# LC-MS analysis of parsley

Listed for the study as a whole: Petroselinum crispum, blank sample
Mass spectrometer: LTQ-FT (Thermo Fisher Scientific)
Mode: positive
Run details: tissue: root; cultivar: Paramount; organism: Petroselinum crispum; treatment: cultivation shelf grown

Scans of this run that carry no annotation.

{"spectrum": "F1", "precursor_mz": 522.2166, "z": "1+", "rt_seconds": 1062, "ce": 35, "mz_values": [164.967,182.034,314.177], "intensity_values": [15,100,3]}

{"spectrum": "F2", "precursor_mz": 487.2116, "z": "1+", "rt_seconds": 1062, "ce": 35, "mz_values": [147.022,242.135,245.139,276.882,311.289,312.906,358.121,390.154,397.155,400.840,422.743,425.195,432.764,437.708,440.897,451.069,468.753,469.884], "intensity_values": [100,8,3,4,16,7,39,12,28,22,4,4,6,17,34,12,47,9]}

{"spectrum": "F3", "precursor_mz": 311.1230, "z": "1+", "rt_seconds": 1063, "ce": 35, "mz_values": [130.058,136.076,182.021,265.044,283.149,293.300,294.272], "intensity_values": [14,4,100,31,6,17,12]}

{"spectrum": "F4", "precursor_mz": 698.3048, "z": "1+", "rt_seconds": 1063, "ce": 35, "mz_values": [282.208,286.054,519.207,569.820,609.016], "intensity_values": [100,76,94,83,81]}

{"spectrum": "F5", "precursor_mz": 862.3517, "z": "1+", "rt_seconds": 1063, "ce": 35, "mz_values": [588.220,669.949], "intensity_values": [100,85]}

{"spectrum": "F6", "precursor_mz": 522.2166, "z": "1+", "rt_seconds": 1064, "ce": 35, "mz_values": [165.065,182.000,183.097,395.182], "intensity_values": [16,100,13,11]}

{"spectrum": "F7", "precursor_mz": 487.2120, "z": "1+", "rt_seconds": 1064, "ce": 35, "mz_values": [147.079,182.087,225.219,286.105,295.167,305.137,311.300,313.320,353.337,358.157,382.998,395.482,397.270,400.378,401.092,414.158,422.849,440.519,441.230,442.732,443.390,469.210], "intensity_values": [100,5,3,4,4,3,6,7,5,100,9,12,15,4,7,8,24,9,24,13,6,38]}

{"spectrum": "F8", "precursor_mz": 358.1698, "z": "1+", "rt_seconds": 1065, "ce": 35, "mz_values": [114.981,163.875,179.885,208.882,209.938,226.077,259.820,286.307,294.182,294.984,295.990,313.018,315.000,331.161,340.327,341.079,341.782,342.400,349.770], "intensity_values": [9,3,4,8,9,7,31,6,38,80,100,95,10,4,32,41,48,6,3]}

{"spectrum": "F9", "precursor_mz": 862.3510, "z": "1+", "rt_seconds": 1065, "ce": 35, "mz_values": [540.055,621.606,733.163], "intensity_values": [72,39,100]}

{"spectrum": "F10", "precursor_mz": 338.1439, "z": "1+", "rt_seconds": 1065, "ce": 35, "mz_values": [129.979,209.014,273.174,276.174,291.877,293.848], "intensity_values": [100,4,3,13,60,5]}

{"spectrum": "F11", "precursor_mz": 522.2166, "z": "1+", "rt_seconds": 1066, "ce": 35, "mz_values": [165.070,166.074,182.026,183.098,395.072], "intensity_values": [16,4,100,21,11]}

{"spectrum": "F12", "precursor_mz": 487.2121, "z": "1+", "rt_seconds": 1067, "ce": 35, "mz_values": [147.079,279.271,286.316,288.007,313.177,350.273,353.089,358.147,384.300,395.283,397.053,399.017,412.825,413.766,425.305,441.140,442.494,443.149,468.965,470.447], "intensity_values": [100,6,9,4,7,14,3,32,9,13,31,9,18,14,6,19,9,10,33,8]}

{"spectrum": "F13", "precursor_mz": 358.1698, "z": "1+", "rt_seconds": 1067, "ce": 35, "mz_values": [115.013,133.056,150.126,208.789,209.904,230.020,259.802,286.040,294.157,294.969,295.959,313.112,314.981,340.099,340.942,341.960], "intensity_values": [4,3,4,9,8,3,35,7,29,70,100,58,3,10,46,52]}

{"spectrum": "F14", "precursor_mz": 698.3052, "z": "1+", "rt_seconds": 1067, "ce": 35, "mz_values": [222.013,286.242,357.354,508.444,525.935,570.138,595.071,609.186], "intensity_values": [48,82,40,65,44,100,35,82]}

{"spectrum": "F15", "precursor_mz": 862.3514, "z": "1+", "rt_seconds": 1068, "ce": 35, "mz_values": [522.030,669.916,715.829], "intensity_values": [63,100,69]}

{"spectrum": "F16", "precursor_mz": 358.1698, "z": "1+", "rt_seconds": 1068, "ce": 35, "mz_values": [114.898,178.831,208.990,226.093,258.144,258.820,294.203,295.004,340.675], "intensity_values": [7,3,11,3,6,32,11,100,55]}

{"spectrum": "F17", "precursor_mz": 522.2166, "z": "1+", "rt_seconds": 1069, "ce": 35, "mz_values": [165.012,166.122,182.053,183.062,313.994,353.275,364.157,393.349,394.212], "intensity_values": [16,10,100,76,4,5,4,4,7]}

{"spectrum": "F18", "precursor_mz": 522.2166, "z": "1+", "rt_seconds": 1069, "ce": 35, "mz_values": [165.008,166.008,182.032,183.074,394.980], "intensity_values": [15,3,100,17,12]}

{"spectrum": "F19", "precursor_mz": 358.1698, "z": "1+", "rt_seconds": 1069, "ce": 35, "mz_values": [127.030,144.955,162.939,180.024,198.064,258.861,259.846,260.797,271.131,288.287,288.956,294.199,295.232,296.078,297.072,306.339,306.977,314.262,323.959,324.930,341.036,342.106,342.879], "intensity_values": [4,3,4,7,4,8,4,4,3,4,14,17,11,20,13,4,8,4,13,100,5,31,69]}

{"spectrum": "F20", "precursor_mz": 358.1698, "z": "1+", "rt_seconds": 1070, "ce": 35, "mz_values": [115.038,208.821,209.816,258.026,259.049,259.978,292.004,295.274,295.986,313.067,314.998,340.394], "intensity_values": [6,22,8,5,28,28,4,56,100,67,6,46]}

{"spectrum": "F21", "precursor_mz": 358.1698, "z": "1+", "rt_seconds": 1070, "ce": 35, "mz_values": [115.014,163.001,208.880,257.921,258.837,295.141,340.025,340.786], "intensity_values": [8,3,16,7,42,100,13,49]}

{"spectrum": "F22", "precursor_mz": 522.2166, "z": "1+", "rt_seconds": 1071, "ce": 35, "mz_values": [165.010,165.965,182.047,183.135,315.292,391.047,393.420,394.141], "intensity_values": [15,8,100,58,3,5,3,9]}

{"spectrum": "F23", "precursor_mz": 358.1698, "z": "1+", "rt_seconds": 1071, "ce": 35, "mz_values": [126.959,144.918,162.885,180.021,198.110,212.087,259.942,260.859,271.229,276.769,289.047,294.225,295.724,296.969,299.959,307.172,314.121,324.091,324.885,337.332,340.756,341.725,342.925], "intensity_values": [5,5,6,7,6,4,4,6,10,7,17,27,25,13,3,7,10,21,100,3,4,22,94]}

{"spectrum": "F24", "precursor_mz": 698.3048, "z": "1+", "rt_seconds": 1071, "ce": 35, "mz_values": [360.248,530.166,555.027,565.053,566.483,571.212,656.755,681.840], "intensity_values": [15,100,4,10,7,30,27,4]}

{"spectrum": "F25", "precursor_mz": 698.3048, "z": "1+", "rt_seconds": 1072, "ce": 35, "mz_values": [286.331,495.246,498.670,536.954,565.330,609.496], "intensity_values": [31,100,22,58,24,68]}

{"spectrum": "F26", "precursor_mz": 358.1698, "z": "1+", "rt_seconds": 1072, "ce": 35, "mz_values": [114.982,178.782,208.800,225.992,258.177,258.794,294.268,294.945,340.173,340.886], "intensity_values": [8,3,13,4,6,35,17,100,14,42]}

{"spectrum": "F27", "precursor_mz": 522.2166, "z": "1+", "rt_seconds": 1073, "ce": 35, "mz_values": [165.148,166.099,182.069,183.102,363.967,390.692,394.043], "intensity_values": [23,4,100,62,3,6,10]}

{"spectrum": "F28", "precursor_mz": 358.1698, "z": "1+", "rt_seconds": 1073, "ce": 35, "mz_values": [127.076,144.945,179.978,198.084,258.265,259.132,260.026,271.150,271.884,276.829,289.032,294.289,295.165,295.954,296.955,300.045,306.783,314.111,324.807,341.837,342.878], "intensity_values": [3,4,7,5,4,7,6,6,3,5,18,12,6,26,12,3,13,7,100,30,77]}

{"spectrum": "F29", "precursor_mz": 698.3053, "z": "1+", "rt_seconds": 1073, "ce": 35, "mz_values": [448.090,496.411,519.213,529.937,671.005,682.356], "intensity_values": [4,5,9,100,7,5]}

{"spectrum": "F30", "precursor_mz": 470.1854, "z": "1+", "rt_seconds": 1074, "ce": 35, "mz_values": [147.065,172.025,208.124,217.132,246.989,258.940,260.078,261.878,291.249,291.975,295.057,295.977,331.216,337.269,339.156,340.360,340.988,341.651,342.278,357.129,358.351,358.986,381.136,385.144,392.955,407.033,425.123,427.181,443.934,453.197,453.843], "intensity_values": [5,6,9,5,4,12,12,26,18,13,8,12,6,25,22,6,9,12,39,5,6,6,17,9,6,5,61,11,7,100,9]}

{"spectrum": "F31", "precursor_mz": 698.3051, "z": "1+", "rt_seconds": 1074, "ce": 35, "mz_values": [552.440,565.964,569.253,633.660,649.892], "intensity_values": [28,84,100,21,27]}

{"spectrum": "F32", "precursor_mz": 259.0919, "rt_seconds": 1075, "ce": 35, "mz_values": [129.999], "intensity_values": [100]}

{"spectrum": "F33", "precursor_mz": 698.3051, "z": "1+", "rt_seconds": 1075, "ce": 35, "mz_values": [251.244,339.168,360.250,530.299,534.122,535.645,536.998,571.907,610.071,681.818], "intensity_values": [16,10,100,91,24,12,22,38,27,8]}

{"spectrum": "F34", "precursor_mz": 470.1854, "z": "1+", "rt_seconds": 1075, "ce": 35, "mz_values": [227.210,243.926,245.065,247.214,259.942,260.850,262.095,263.022,287.976,289.032,295.826,301.066,308.854,338.397,339.044,340.718,341.991,347.254,365.042,397.051,399.109,424.963,425.883,427.154,439.526,442.489,453.053,462.513], "intensity_values": [20,51,26,15,10,7,39,48,33,13,10,8,19,13,38,22,54,7,9,15,8,61,13,55,19,35,100,37]}

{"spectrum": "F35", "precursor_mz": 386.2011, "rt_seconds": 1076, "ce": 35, "mz_values": [144.943,165.063,182.052,185.848,204.196,238.930,254.824,256.240,257.172,258.924,264.193,295.126,297.142,306.205,324.072,324.738,340.043,341.976,365.667,368.152,369.196], "intensity_values": [4,24,100,5,4,4,4,8,6,63,4,35,4,7,6,7,20,10,4,38,14]}

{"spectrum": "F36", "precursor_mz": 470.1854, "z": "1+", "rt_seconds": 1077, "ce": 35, "mz_values": [135.875,165.064,243.957,255.284,258.016,258.924,261.904,291.730,294.954,337.914,340.271,341.056,424.200,452.041], "intensity_values": [4,6,11,6,7,6,42,9,26,100,13,16,12,8]}

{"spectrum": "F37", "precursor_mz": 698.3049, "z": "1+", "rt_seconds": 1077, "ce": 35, "mz_values": [421.123,530.034,608.126,651.603,654.102,667.336,680.189], "intensity_values": [21,14,42,69,16,100,43]}

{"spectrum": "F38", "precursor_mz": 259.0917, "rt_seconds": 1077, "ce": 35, "mz_values": [129.960], "intensity_values": [100]}

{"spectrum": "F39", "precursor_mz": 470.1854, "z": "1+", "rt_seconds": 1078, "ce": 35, "mz_values": [226.160,230.111,251.304,261.848,262.955,277.076,289.164,296.041,309.344,323.100,324.086,337.327,339.028,341.907,358.181,365.105,373.871,389.140,393.057,409.302,424.198,425.048,434.759,450.775,453.149], "intensity_values": [3,14,6,24,8,8,16,13,8,16,4,8,25,15,4,5,8,7,9,3,15,38,5,8,100]}

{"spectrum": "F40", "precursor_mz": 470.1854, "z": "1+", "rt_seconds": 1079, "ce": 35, "mz_values": [171.152,177.023,182.018,241.009,243.796,245.167,259.137,261.188,261.850,266.928,291.819,294.862,307.848,322.375,332.170,337.988,339.979,340.993,365.806,378.958,410.396,424.060,434.521,452.222], "intensity_values": [5,3,10,14,7,4,15,5,85,8,15,45,6,5,4,100,5,21,8,3,7,7,3,11]}
